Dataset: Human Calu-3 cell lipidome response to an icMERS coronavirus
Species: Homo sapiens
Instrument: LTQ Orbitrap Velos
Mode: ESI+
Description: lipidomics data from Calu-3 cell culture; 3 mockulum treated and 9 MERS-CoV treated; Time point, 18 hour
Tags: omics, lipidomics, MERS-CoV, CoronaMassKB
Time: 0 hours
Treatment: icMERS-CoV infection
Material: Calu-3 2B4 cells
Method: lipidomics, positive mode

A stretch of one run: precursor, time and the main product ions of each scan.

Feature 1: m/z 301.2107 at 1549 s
# m/z Abund
175.1209 16.71
189.1390 14.00
203.2366 10.97
205.1450 13.73
213.1494 10.61
217.1628 41.70
231.2508 32.01
240.1764 23.90
241.0845 18.01
245.2009 83.06
255.2839 23.46
259.2836 10.91
283.2548 100.00
284.3050 27.12

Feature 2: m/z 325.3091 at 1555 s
# m/z Abund
88.0224 8.64
251.1292 7.23
266.1826 3.59
267.2565 11.16
284.3004 2.46
290.2567 3.79
298.2914 100.00
308.2684 45.97
309.2654 7.84

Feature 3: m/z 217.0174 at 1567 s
# m/z Abund
85.0229 4.36
108.9152 4.37
111.1096 6.99
129.1030 6.69
154.9883 33.54
156.9875 100.00
158.0677 15.06
161.0695 6.71
173.0480 58.69
175.0783 25.83
175.9346 58.01
189.2192 7.50
199.0988 73.58
200.1731 5.24

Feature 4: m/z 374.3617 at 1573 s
# m/z Abund
148.9400 8.54
167.0661 5.34
207.1207 5.66
235.1667 7.15
249.1400 5.41
291.1742 10.32
305.2549 5.36
312.3408 7.48
326.3538 20.04
327.3533 16.22
339.3471 7.62
356.4016 18.23
357.3236 100.00
358.3509 9.62

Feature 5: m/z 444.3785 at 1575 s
# m/z Abund
176.9529 32.35
257.0791 4.99
311.3806 100.00
365.4426 5.38
370.2901 4.53
371.3389 4.90
384.3872 10.53
385.2712 4.72
386.3318 6.73
387.2458 5.98
403.4000 4.73
425.7043 5.10
426.3975 38.53
427.3799 45.26

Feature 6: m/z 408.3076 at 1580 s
# m/z Abund
220.1614 14.76
221.1526 94.48
222.2238 22.13
248.1578 12.83
249.1370 37.55
250.1617 100.00
266.2123 80.57
327.2918 23.18
334.2678 10.99
362.3620 78.81
363.3031 13.70
390.3622 53.22
391.3340 18.62
406.3688 22.20

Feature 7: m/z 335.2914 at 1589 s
# m/z Abund
137.0551 8.12
148.9946 7.01
167.0802 7.70
181.1329 8.11
191.1026 8.59
209.2109 8.09
233.2289 12.73
235.2190 7.50
275.0869 7.97
277.1530 36.13
279.2463 9.42
289.2274 7.18
317.2715 100.00
318.1974 7.55

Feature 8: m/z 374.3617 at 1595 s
# m/z Abund
122.0107 12.76
235.1653 3.97
263.1436 5.90
277.2838 5.09
291.2722 5.60
317.1137 6.96
318.3003 11.75
319.2869 5.43
328.2987 7.65
332.2827 6.36
339.4029 8.76
356.3723 86.64
357.3217 100.00
358.3890 7.93

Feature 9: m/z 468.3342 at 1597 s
# m/z Abund
294.3156 52.69
295.3189 39.45
296.3222 100.00
312.3261 13.85
313.3296 12.43
314.3325 33.47
393.2973 2.31
394.2982 13.42
450.3249 13.16
468.3363 10.97

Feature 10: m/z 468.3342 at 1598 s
# m/z Abund
296.3328 2.04
313.3586 20.24
314.3564 14.64
425.3300 6.16
448.4172 4.31
449.3979 66.31
450.3667 100.00
451.3179 2.59

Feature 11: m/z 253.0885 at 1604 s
# m/z Abund
59.0768 22.42
95.0382 7.04
109.1019 7.86
123.0852 5.93
151.0795 8.56
165.0524 7.45
192.9919 31.79
194.9451 57.86
196.1680 13.11
197.1122 5.70
207.2184 10.28
210.9360 42.48
217.2081 10.03
235.1771 100.00

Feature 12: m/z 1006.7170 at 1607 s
# m/z Abund
259.1383 29.35
273.1915 35.23
277.1660 100.00
291.1811 57.91
295.1490 64.79
333.2194 26.71
351.2859 53.03
369.3340 23.96
535.4086 32.42
627.5613 46.02
641.6070 76.71
645.6171 49.61
659.4609 48.32
989.7828 29.61

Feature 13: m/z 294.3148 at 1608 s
# m/z Abund
95.0840 10.49
122.9640 16.18
150.1444 8.85
170.1722 5.93
192.1545 11.20
210.1811 7.34
221.1296 8.37
224.1418 9.54
234.1602 9.69
236.2401 17.93
237.1768 7.61
252.2443 6.95
276.2492 100.00
277.2285 66.15

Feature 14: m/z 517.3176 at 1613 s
# m/z Abund
233.1354 9.38
321.2090 42.20
323.1533 64.08
419.4361 8.18
439.1958 13.85
457.2428 22.96
459.3224 17.70
461.5330 9.45
473.4934 8.04
482.1015 13.14
485.4200 8.55
499.4723 100.00
500.4095 23.24
508.4336 9.56

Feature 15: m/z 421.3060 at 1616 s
# m/z Abund
122.9845 4.40
167.1396 4.25
192.9806 11.43
267.2168 4.53
299.2793 4.10
333.3868 6.07
361.2746 31.71
363.2998 10.86
365.2217 5.04
376.2917 23.78
379.3863 5.84
385.4092 10.31
403.3634 100.00
404.3655 14.61

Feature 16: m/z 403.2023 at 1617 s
# m/z Abund
283.2883 4.67
291.0412 7.27
329.1357 3.34
343.0599 2.63
347.1125 100.00
348.1209 3.86
375.3918 2.03
385.3169 13.60

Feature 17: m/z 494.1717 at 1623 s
# m/z Abund
409.0482 3.88
431.3342 5.07
433.5215 4.07
434.4251 6.66
436.4263 4.67
447.4882 3.26
449.6656 3.86
450.6755 3.64
451.4695 4.21
458.4057 4.31
459.5471 3.12
475.4109 67.82
476.4061 100.00
477.4526 12.45

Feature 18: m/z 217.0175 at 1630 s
# m/z Abund
115.0390 9.42
129.0878 11.19
155.0083 51.95
155.9639 6.94
157.0140 100.00
158.0654 11.19
161.0598 14.22
173.1259 69.73
175.0964 14.49
175.9333 61.28
189.1441 6.60
194.0227 7.85
199.1848 72.75
200.0496 5.87

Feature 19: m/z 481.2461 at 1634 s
# m/z Abund
151.1288 8.24
349.3295 5.96
393.4024 8.61
399.2753 5.95
407.4239 7.07
417.4725 6.83
421.3675 24.87
422.3306 6.60
423.2252 6.46
425.2126 17.65
445.4727 17.81
462.4332 17.28
463.4187 100.00
464.4268 9.59

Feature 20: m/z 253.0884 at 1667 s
# m/z Abund
59.0297 25.24
110.9787 6.40
123.1235 6.28
151.0726 8.91
165.1741 7.03
169.0775 13.34
175.0809 8.15
193.0333 33.01
194.9380 66.11
196.2406 19.95
210.9958 62.50
217.1479 10.92
235.1147 100.00
236.2969 17.70

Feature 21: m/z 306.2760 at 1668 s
# m/z Abund
97.0092 8.87
109.0845 7.85
135.0169 8.75
150.0624 8.35
161.0403 12.38
176.9629 8.18
204.1628 7.45
235.1574 8.34
246.1315 17.90
248.1643 8.48
250.1868 9.67
264.9538 11.03
288.2077 100.00
289.2227 16.31

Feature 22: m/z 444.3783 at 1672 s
# m/z Abund
286.7133 4.09
311.1550 7.21
314.2244 4.33
325.3758 7.81
341.0205 4.93
384.1490 7.22
385.2293 6.43
386.3963 9.06
388.3091 9.52
398.3683 6.63
409.2919 3.89
426.4568 100.00
427.3907 20.38
429.2209 3.77

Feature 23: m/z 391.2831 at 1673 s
# m/z Abund
71.0472 12.56
113.0207 22.37
148.9019 100.00
166.9486 17.43
191.0787 9.32
261.1411 15.11
279.1631 98.17
307.2618 7.89
333.4010 17.26
335.2214 8.58
345.3193 8.18
373.3258 71.36
374.4136 8.99
391.2879 89.56

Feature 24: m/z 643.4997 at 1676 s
# m/z Abund
98.0963 11.21
430.3301 14.82
458.3203 10.10
498.3423 19.08
501.4189 11.18
514.3746 20.13
516.3530 100.00
531.3767 23.60
557.4397 14.12
569.4389 19.57
570.4479 9.97
626.4976 22.06
628.4789 69.92
643.5007 44.41

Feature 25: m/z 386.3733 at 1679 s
# m/z Abund
164.9207 4.71
217.1227 4.68
282.3148 6.55
325.3304 7.19
350.3772 5.75
368.3883 100.00

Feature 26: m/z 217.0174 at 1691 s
# m/z Abund
111.0231 18.44
115.0744 16.65
133.0545 9.17
155.0253 55.71
156.9633 100.00
158.0465 24.24
161.1151 15.69
173.0809 67.82
174.0481 7.56
175.0980 27.83
175.9889 75.73
189.1493 19.04
199.1881 90.33
200.1732 6.88

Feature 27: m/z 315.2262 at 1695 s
# m/z Abund
117.0380 17.70
149.1003 4.41
187.1281 6.36
188.9417 3.98
213.1738 3.81
217.1827 4.44
231.2426 10.33
241.1459 5.30
255.2048 10.38
259.2534 8.00
273.2657 5.96
287.1868 4.10
297.2869 100.00
298.2537 8.11

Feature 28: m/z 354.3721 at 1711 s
# m/z Abund
97.0987 2.80
103.0013 34.98
111.0774 2.65
175.0380 17.95
281.3329 2.37
291.2693 3.67
294.2185 11.06
295.2579 3.99
296.3275 3.47
309.3729 5.66
312.3635 3.79
319.3589 17.69
336.3293 100.00
337.2891 32.46

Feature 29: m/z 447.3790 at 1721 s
# m/z Abund
84.9687 13.45
99.0482 17.76
141.0180 57.84
148.9997 8.69
289.0670 79.69
294.3307 19.28
307.1408 38.55
387.3633 12.93
389.2824 16.69
403.3668 10.93
419.4560 9.48
429.4098 100.00
430.3594 14.78
431.1656 39.52

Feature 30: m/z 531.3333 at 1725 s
# m/z Abund
239.0677 8.50
337.3712 6.47
441.2797 6.74
455.2162 7.04
457.3341 16.55
471.2865 21.96
472.7328 14.22
473.3683 18.31
475.1726 100.00
485.5458 7.17
495.2038 13.42
512.5416 16.52
513.4042 54.28
514.4335 9.24

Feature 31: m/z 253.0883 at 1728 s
# m/z Abund
59.0593 24.32
123.0866 9.41
169.0491 9.03
177.1093 8.73
191.1563 8.21
193.0777 40.43
194.9959 75.49
196.1050 29.64
197.1679 7.84
207.0945 19.09
210.9615 63.38
217.2625 14.82
235.0787 100.00
236.1223 11.77

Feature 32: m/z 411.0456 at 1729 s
# m/z Abund
99.0781 3.41
140.1381 5.07
141.0540 2.45
155.1519 2.68
156.1163 2.59
216.9545 100.00
225.1428 3.63
351.3097 7.07
352.3151 4.28
355.3523 2.86
369.3246 2.48
375.4084 2.65
393.3575 20.89
394.3702 2.94

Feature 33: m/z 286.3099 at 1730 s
# m/z Abund
105.0063 5.30
176.9694 7.93
214.1039 3.71
217.1774 2.97
223.1543 6.56
226.1681 6.01
226.9930 4.22
228.8661 3.82
244.0898 2.70
250.2145 3.50
258.2165 5.40
268.2977 90.77
269.2652 45.19
286.3059 100.00

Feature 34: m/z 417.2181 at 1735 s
# m/z Abund
305.0839 5.17
319.1640 7.41
361.1559 100.00
362.2784 2.66
363.1769 14.44
375.1518 8.21
399.3292 8.47

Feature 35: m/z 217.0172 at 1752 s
# m/z Abund
114.0987 7.97
129.1163 10.39
130.0123 3.71
155.0859 40.14
156.1090 5.05
157.0355 100.00
158.0198 3.52
159.1228 5.81
171.1431 2.69
173.1438 40.84
174.1146 3.92
175.1626 4.55
176.0116 25.07
199.1157 61.43

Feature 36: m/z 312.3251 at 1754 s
# m/z Abund
74.0809 6.70
152.1445 6.99
209.2074 6.52
226.9771 6.04
238.1367 5.69
239.2289 6.79
252.1558 6.08
253.2841 9.69
255.7325 4.91
266.2961 12.58
270.2283 8.38
277.1650 13.77
294.2214 100.00
295.1859 27.82

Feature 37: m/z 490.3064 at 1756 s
# m/z Abund
306.3163 9.51
363.2993 6.61
402.1761 24.08
403.0809 6.12
408.1849 11.77
430.2863 32.29
432.4433 14.82
444.9801 6.29
446.4944 6.81
454.1029 11.19
455.3647 44.59
472.4846 100.00
473.3774 69.65
481.6873 27.57

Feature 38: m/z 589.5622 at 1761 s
# m/z Abund
306.2628 100.00
311.3383 9.54
417.4297 3.40
489.4479 4.20
501.5142 6.85
503.2758 11.44
504.3918 5.46
515.3577 3.85
529.2423 9.89
530.1984 3.93
531.5247 7.40
571.5442 25.73
572.4004 20.39
573.5732 14.70

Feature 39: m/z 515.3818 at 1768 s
# m/z Abund
321.1804 9.31
323.3802 8.88
355.4323 10.17
427.4048 8.18
430.9941 9.01
433.1600 8.17
441.4030 13.61
455.3108 21.49
456.6679 12.99
457.5446 7.73
459.3095 55.66
473.2778 6.65
497.3282 100.00
498.3827 24.87

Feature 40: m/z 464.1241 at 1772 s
# m/z Abund
195.0624 9.72
209.1445 11.59
251.2350 18.70
265.2563 13.96
404.2679 26.58
405.7068 12.99
406.4968 14.18
408.4291 8.11
417.4679 8.33
420.3358 10.64
427.4555 29.09
445.4670 97.99
446.4095 100.00
447.2635 63.88

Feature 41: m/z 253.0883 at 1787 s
# m/z Abund
108.9263 30.82
109.1002 11.64
116.9680 16.89
126.9367 14.43
132.9628 16.35
138.1277 21.76
150.9568 10.99
168.9841 100.00
193.0013 11.52
195.0355 21.90
196.1696 83.45
211.0331 18.19
229.9234 15.23
236.2008 27.02

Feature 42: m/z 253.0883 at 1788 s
# m/z Abund
59.0564 16.58
109.1203 7.21
151.1488 10.30
169.0670 7.90
175.0402 9.19
177.0323 9.38
178.1957 9.89
192.9687 53.08
194.9850 51.12
196.1202 22.01
211.0678 84.18
217.1945 16.82
235.1217 100.00
236.2282 16.59

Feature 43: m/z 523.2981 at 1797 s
# m/z Abund
116.9844 16.52
193.0591 10.63
221.0989 10.80
247.2593 2.21
297.2131 5.76
309.1669 7.70
311.1945 2.02
325.2205 46.14
400.3297 2.95
401.2726 100.00
445.3917 2.03
463.3426 3.12
505.3852 9.86

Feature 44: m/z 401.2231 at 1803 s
# m/z Abund
289.1608 2.28
301.2730 2.43
311.2655 2.42
345.2030 100.00
346.2156 10.48
355.4304 2.52
365.4294 2.38
383.3841 13.18

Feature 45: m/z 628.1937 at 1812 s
# m/z Abund
223.0470 46.02
341.3265 46.34
342.4100 13.51
355.0969 15.75
371.1373 100.00
445.1425 48.51
453.0312 11.10
568.4117 12.23
569.5308 14.03
570.3714 12.60
593.1236 47.34
609.4896 10.30
610.4471 55.42
611.3842 31.67

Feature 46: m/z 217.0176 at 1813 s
# m/z Abund
111.0562 13.31
114.1267 14.81
115.0710 12.25
129.0291 7.95
133.0040 5.47
147.1449 8.47
155.0518 77.64
157.0234 100.00
157.9010 16.10
173.0294 66.21
175.1221 15.76
175.9448 60.60
189.1725 8.59
199.0893 95.95

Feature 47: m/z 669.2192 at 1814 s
# m/z Abund
329.2818 24.05
339.7665 35.75
384.4107 55.35
511.1261 28.99
529.2701 24.93
571.5402 26.88
592.8553 36.77
593.8328 24.95
609.3732 100.00
611.2249 57.94
625.6009 36.52
650.5863 47.28
651.3400 84.39
652.2410 69.65

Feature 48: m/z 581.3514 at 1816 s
# m/z Abund
446.0412 13.86
469.5043 21.65
479.4595 15.23
493.3575 14.13
519.2674 38.98
520.4279 81.96
521.3893 31.96
522.4258 22.14
523.4655 31.14
525.3472 36.06
546.9692 15.86
562.7534 13.73
563.5316 100.00
564.3063 54.40

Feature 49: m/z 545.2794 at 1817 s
# m/z Abund
311.2276 8.46
405.4181 13.05
406.4008 9.98
432.4435 15.13
458.4183 14.44
461.0561 18.50
485.4489 32.80
487.1697 46.64
489.2147 16.22
500.8339 11.82
503.1685 10.29
509.3006 20.87
527.3365 100.00
528.3016 25.96

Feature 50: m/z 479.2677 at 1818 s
# m/z Abund
265.1335 7.94
380.3745 6.43
391.3927 8.35
403.2761 6.46
405.4709 9.84
419.3349 19.52
420.5116 7.22
421.3543 11.86
433.3427 13.61
435.0799 6.07
443.5226 10.27
460.4450 20.11
461.4349 100.00
462.4275 17.87

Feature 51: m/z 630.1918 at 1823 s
# m/z Abund
222.9954 19.57
357.2095 22.71
371.1795 28.33
373.2127 60.03
447.2891 34.92
525.5134 19.51
544.7695 32.05
569.7781 17.81
571.6074 25.57
594.5154 20.02
595.2996 35.09
611.5884 29.87
612.7184 100.00
613.6838 20.21

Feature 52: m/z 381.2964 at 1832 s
# m/z Abund
109.1409 6.30
123.0839 19.63
137.1193 5.70
151.1081 7.36
235.2188 5.88
249.2038 6.99
307.2942 6.40
321.2610 16.10
335.3652 15.41
339.2674 5.60
345.4069 20.24
362.3415 6.70
363.3292 100.00
364.3600 6.00

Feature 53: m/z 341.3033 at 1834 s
# m/z Abund
81.0226 19.84
83.0346 13.96
85.0404 8.67
97.0242 27.98
109.0331 24.68
111.0110 17.54
123.0140 18.21
137.0358 13.85
151.0670 7.11
228.2690 6.19
249.3093 10.30
267.2195 46.92
285.2556 100.00
323.3823 5.41

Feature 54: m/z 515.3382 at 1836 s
# m/z Abund
249.1068 14.84
327.2030 9.37
427.3288 16.55
433.2133 18.42
441.4099 10.08
455.4385 20.98
456.7143 13.77
459.2817 30.70
473.4908 18.04
479.3872 17.70
480.4581 14.29
496.8347 27.34
497.4885 100.00
498.2986 34.56

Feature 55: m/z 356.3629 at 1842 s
# m/z Abund
95.0852 4.69
100.0758 4.93
109.1011 4.29
266.9987 6.64
267.9991 19.52
268.9961 9.02
285.0106 14.35
286.0095 29.58
287.0060 10.86
295.2992 29.51
296.3318 10.11
326.3438 3.95
338.3416 100.00
352.9346 3.26

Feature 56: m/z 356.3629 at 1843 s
# m/z Abund
267.1760 2.01
268.0341 4.94
295.3039 10.34
296.3441 2.33
338.3755 100.00
339.3017 11.88

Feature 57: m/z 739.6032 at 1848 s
# m/z Abund
376.2555 26.42
549.5005 36.53
641.5135 68.18
663.6194 34.29
679.6849 66.14
680.5758 66.36
681.4903 56.93
682.3972 36.51
695.6890 34.20
696.6118 41.76
721.5176 100.00
722.5156 80.57
730.4594 27.32
731.1053 27.06

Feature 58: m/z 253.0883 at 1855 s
# m/z Abund
97.1118 4.79
109.1215 6.21
138.0912 4.67
151.0522 8.80
169.0294 8.15
179.1899 6.99
192.9774 30.66
194.9678 40.43
196.2225 13.76
197.1660 8.59
207.2408 8.78
211.1115 51.42
235.1553 100.00
236.1761 8.29

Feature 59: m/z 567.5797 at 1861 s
# m/z Abund
284.2079 100.00
297.2576 5.54
311.1508 5.55
429.4583 7.98
482.3596 7.39
491.5240 6.09
493.2791 17.93
505.4062 6.27
507.2884 26.76
508.4619 12.22
509.2900 19.86
511.3137 7.18
549.4545 62.06
550.4283 43.87

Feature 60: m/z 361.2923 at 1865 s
# m/z Abund
95.0854 53.30
109.1010 100.00
111.1176 39.07
123.1173 63.04
133.1016 57.46
134.1044 36.44
137.1323 43.84
145.9350 36.96
235.1172 36.41
320.1949 35.43
326.7661 33.05
327.6874 37.36
343.2661 86.23

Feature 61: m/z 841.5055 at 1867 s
# m/z Abund
581.5873 100.00
634.8547 3.41
642.7394 2.70
655.7253 3.54
656.6614 29.13
700.6452 2.09
753.6835 2.15
754.7249 2.81
757.3375 3.59
781.6166 4.28
782.6500 4.76
802.1289 2.08
823.7072 16.87
824.7759 3.23

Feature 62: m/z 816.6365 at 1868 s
# m/z Abund
97.0999 4.80
133.0860 62.70
153.0539 4.52
177.1129 10.44
184.0732 100.00
191.9574 4.57
317.0964 5.48
665.5173 4.59
775.6639 4.34

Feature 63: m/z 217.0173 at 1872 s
# m/z Abund
110.9879 5.69
115.0201 7.13
129.0852 7.19
155.0631 55.86
156.9941 100.00
158.0349 4.71
158.9843 8.18
161.0677 5.19
173.0203 49.37
175.0249 24.10
175.9532 49.37
189.2119 5.59
194.0595 3.37
199.1402 75.98

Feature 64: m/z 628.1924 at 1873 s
# m/z Abund
217.0128 6.94
350.8697 22.13
353.0434 17.27
353.2631 7.03
368.8782 14.69
374.8539 18.96
429.3141 7.37
450.9812 15.21
451.9818 25.54
452.9753 100.00
515.3752 11.70
541.8825 9.59
542.8853 12.12
544.0068 7.12

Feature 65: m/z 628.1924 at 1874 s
# m/z Abund
223.0876 19.86
341.3567 100.00
342.3379 24.47
371.1326 47.47
453.3267 27.58
515.4340 42.39
568.2665 18.79
570.3298 20.26
583.6160 18.36
587.0298 20.72
593.3199 19.51
609.5729 44.10
610.5353 57.34
611.4639 89.42

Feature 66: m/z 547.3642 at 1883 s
# m/z Abund
263.0580 7.86
353.2758 10.49
417.4184 9.37
429.1935 10.85
485.3427 9.49
487.4343 26.25
489.2171 46.97
490.3682 7.63
491.4325 9.86
503.4986 9.94
511.5705 13.67
528.5494 11.85
529.5173 100.00
530.5159 36.87

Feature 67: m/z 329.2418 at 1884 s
# m/z Abund
137.0156 28.51
197.0659 14.98
209.1454 20.49
245.1603 15.18
251.0102 45.97
252.9720 77.21
255.0638 66.04
269.2666 15.08
285.3041 15.92
298.3665 100.00
299.2900 36.32
310.7059 38.66
311.3446 86.65
312.2438 18.68

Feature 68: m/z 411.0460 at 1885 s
# m/z Abund
216.9738 100.00
329.2803 49.68
350.4129 2.75
351.3759 4.18
355.3630 2.50
375.4070 2.15
392.4304 8.62
393.3159 14.42

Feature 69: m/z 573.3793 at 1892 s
# m/z Abund
287.3030 9.49
307.2994 9.79
379.3884 19.18
452.5095 10.43
473.4041 10.25
485.5208 9.38
491.0113 12.86
499.3465 15.76
513.4259 26.46
514.4161 9.71
515.4099 71.16
541.5619 11.10
555.3928 100.00
556.5361 32.37

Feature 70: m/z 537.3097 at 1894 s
# m/z Abund
104.1068 19.25
105.1101 1.06
124.9998 6.27
166.0628 2.03
181.0262 8.51
184.0733 14.79
185.0774 0.67
240.0997 8.90
241.1034 0.77
537.3102 100.00

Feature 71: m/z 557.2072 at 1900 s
# m/z Abund
183.0277 23.21
340.0601 14.92
357.3208 20.54
452.4693 5.38
472.1985 4.02
496.3934 2.93
497.3575 4.09
499.1508 11.40
515.7901 4.53
521.3624 3.44
525.4037 3.45
538.3184 14.56
539.5694 65.09
540.2235 100.00

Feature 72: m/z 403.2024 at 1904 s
# m/z Abund
145.9952 3.20
283.2738 4.99
291.0310 5.80
329.1066 2.09
347.1140 100.00
348.1637 2.88
366.4359 2.13
384.3354 7.11
385.3618 12.43

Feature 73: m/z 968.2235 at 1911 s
# m/z Abund
340.0071 10.99
566.3080 3.20
594.2240 100.00
612.1918 29.64
949.8729 3.23
951.1312 7.47

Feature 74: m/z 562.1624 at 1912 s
# m/z Abund
361.2206 27.64
362.3670 12.71
421.3152 21.89
499.4680 13.34
501.3217 47.54
502.3373 36.49
503.2936 12.77
504.4388 10.84
516.3520 24.44
517.4042 61.72
526.0252 10.44
543.5400 54.38
544.4564 100.00
545.4868 27.26

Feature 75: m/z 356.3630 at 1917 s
# m/z Abund
90.0512 7.35
177.1750 6.22
284.3082 9.59
295.3456 13.23
298.2335 8.13
299.2652 10.74
300.3059 7.50
308.3516 6.46
310.3269 12.70
311.2844 10.92
314.2431 7.62
328.3050 10.91
338.3119 100.00
339.3152 36.30

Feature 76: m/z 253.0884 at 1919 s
# m/z Abund
59.0518 30.88
109.0617 6.78
137.0503 5.29
151.0903 9.65
177.0762 6.53
178.1909 7.12
192.9758 33.96
195.0149 68.55
196.2363 8.69
207.1122 6.30
211.0065 44.68
217.2217 13.43
235.1544 100.00
236.2079 11.63

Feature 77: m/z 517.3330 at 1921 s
# m/z Abund
348.1438 8.09
349.1473 6.06
403.2028 7.24
404.2060 54.59
405.2093 100.00
460.2693 24.23
461.2719 96.24
517.3351 26.59

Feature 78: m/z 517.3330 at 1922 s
# m/z Abund
404.3401 4.33
405.2592 6.52
457.2858 2.10
459.2859 4.63
460.3079 27.20
461.3056 100.00
499.4169 6.38

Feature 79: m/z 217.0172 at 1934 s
# m/z Abund
110.9937 9.05
114.0072 5.08
130.0708 4.51
147.0862 6.68
154.9380 38.89
157.0269 100.00
158.1107 7.19
159.0084 6.37
173.0075 68.99
175.0506 12.01
175.9738 37.35
180.9869 4.37
198.0854 4.14
199.0491 73.63

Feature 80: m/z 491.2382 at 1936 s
# m/z Abund
124.9997 7.83
164.9196 2.42
184.0733 8.30
184.8889 10.55
184.9853 7.15
206.9770 2.57
208.9840 4.29
222.9766 5.23
223.9782 23.12
224.9790 100.00
487.2082 10.13
488.2226 8.22
489.2243 36.13
491.2398 65.82

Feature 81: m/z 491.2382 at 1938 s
# m/z Abund
184.8483 9.07
206.8562 7.09
329.2226 8.83
375.3727 8.62
392.3068 14.55
403.3386 11.59
431.4438 22.84
433.4123 24.02
449.9089 7.89
459.3680 7.55
472.5075 17.15
473.4054 100.00
474.4007 17.12
489.2637 37.66

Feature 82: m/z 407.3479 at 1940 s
# m/z Abund
97.0274 9.68
111.0751 6.66
182.8328 13.89
277.0630 19.15
295.1496 73.15
333.1761 6.37
334.3110 10.41
347.1855 30.94
348.2777 6.25
349.2704 15.48
361.4216 6.19
365.1682 9.16
389.3316 100.00
390.2037 13.82

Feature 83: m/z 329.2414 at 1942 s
# m/z Abund
137.0265 1.55
176.9708 1.42
209.0667 1.71
217.1178 1.46
250.9666 4.17
252.9388 9.35
255.1832 3.43
269.1480 3.09
280.3030 2.11
298.2840 37.94
299.2693 11.03
311.2038 7.12
312.2901 2.20
329.2441 100.00

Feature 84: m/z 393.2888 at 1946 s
# m/z Abund
113.0333 27.88
114.0365 21.85
148.9602 87.45
149.9591 73.14
150.9646 49.88
168.0665 16.05
168.9892 15.89
263.1529 15.58
279.2200 18.52
280.1725 63.57
281.1727 100.00
335.3440 36.23
375.3247 63.53
376.4107 21.12

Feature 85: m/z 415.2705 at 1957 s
# m/z Abund
171.0053 9.95
172.0086 5.05
189.0158 17.85
190.0190 10.18
301.1408 45.59
302.1443 100.00
303.1468 13.99
415.2720 80.57

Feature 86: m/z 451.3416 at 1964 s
# m/z Abund
155.0110 5.98
297.1313 4.45
319.3753 4.23
363.3414 4.50
367.0002 5.91
377.3792 5.58
378.4251 10.17
391.3828 18.80
392.2516 7.02
393.3885 11.08
415.4764 9.84
433.4303 100.00
434.4268 33.94
443.1786 6.13

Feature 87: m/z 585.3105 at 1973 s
# m/z Abund
195.0558 47.80
413.3761 26.80
501.1317 30.74
509.1907 15.16
523.3692 15.28
525.3388 50.16
526.4199 18.86
527.5356 28.30
529.5629 37.25
549.5826 15.45
554.8523 19.34
566.8286 23.87
567.5267 100.00
568.3732 32.27

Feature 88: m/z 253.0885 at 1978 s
# m/z Abund
59.0411 24.99
123.0472 9.61
138.0069 11.66
151.1649 8.19
169.1024 10.27
177.0963 9.51
178.1594 10.20
193.0644 42.82
195.0198 65.38
207.1672 20.80
211.0756 79.15
217.1779 12.26
235.2728 100.00
236.1259 25.88

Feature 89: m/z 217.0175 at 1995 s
# m/z Abund
111.0622 5.81
115.0073 6.34
129.0173 5.05
141.0974 4.75
143.0612 4.26
155.0390 67.63
157.0287 100.00
157.9196 8.36
159.1923 6.05
173.0345 94.78
174.8849 13.56
175.9620 21.24
189.0961 13.68
199.1286 47.17

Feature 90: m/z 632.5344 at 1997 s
# m/z Abund
363.3083 2.05
364.2700 3.90
475.4266 4.06
476.4323 17.58
477.4247 18.55
478.4188 6.64
502.4404 2.34
518.4531 23.57
519.4406 100.00
520.4203 54.87
521.3845 2.66
559.5345 3.06
616.6125 4.11

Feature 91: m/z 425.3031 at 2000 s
# m/z Abund
267.2343 6.50
313.2180 10.84
323.3579 7.80
337.2832 3.96
339.3315 4.08
341.1948 27.53
365.3577 11.79
368.2809 5.11
369.2740 100.00
370.2875 10.83
389.3677 4.88
397.4047 5.49
407.4240 43.09
408.4423 7.74
